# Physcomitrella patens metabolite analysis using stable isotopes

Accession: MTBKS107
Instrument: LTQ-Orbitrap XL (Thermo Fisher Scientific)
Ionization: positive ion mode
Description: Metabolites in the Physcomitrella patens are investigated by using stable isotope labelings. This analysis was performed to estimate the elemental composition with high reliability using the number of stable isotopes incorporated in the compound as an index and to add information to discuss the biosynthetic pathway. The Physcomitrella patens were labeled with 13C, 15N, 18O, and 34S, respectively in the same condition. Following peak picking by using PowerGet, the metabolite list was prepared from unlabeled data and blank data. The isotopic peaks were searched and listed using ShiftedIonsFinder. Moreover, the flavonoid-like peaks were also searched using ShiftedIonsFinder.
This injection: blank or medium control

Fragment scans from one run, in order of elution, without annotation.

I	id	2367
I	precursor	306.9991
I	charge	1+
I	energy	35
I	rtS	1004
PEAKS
• 265.974 <100>

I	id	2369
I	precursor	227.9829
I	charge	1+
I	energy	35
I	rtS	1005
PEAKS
• 186.996 <100>

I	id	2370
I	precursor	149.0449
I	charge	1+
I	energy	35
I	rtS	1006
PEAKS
• 121.086 <4>
• 133.030 <100>

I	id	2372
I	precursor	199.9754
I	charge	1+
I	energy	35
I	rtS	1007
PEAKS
• 74.080 <6>
• 158.111 <34>
• 159.008 <100>
• 159.972 <6>

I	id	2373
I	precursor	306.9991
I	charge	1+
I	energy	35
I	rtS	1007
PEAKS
• 265.926 <100>
• 289.053 <4>

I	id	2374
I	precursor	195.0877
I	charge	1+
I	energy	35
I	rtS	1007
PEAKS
• 138.155 <32>
• 139.185 <100>
• 152.165 <4>
• 155.048 <88>
• 178.130 <7>
• 179.081 <7>

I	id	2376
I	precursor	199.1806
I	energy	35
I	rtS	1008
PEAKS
• 74.079 <55>
• 100.133 <22>
• 157.997 <100>
• 181.149 <13>

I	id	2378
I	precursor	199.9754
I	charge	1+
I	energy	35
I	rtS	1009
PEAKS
• 157.991 <25>
• 158.978 <100>
• 159.982 <6>

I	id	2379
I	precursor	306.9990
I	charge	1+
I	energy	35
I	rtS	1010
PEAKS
• 265.898 <100>
• 283.152 <4>

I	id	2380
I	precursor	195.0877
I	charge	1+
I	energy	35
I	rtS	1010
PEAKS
• 138.084 <33>
• 139.042 <97>
• 152.167 <5>
• 155.056 <100>
• 178.035 <11>
• 179.100 <5>

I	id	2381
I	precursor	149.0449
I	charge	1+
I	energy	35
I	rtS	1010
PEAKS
• 133.072 <100>

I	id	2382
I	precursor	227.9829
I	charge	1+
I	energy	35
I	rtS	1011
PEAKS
• 186.987 <100>
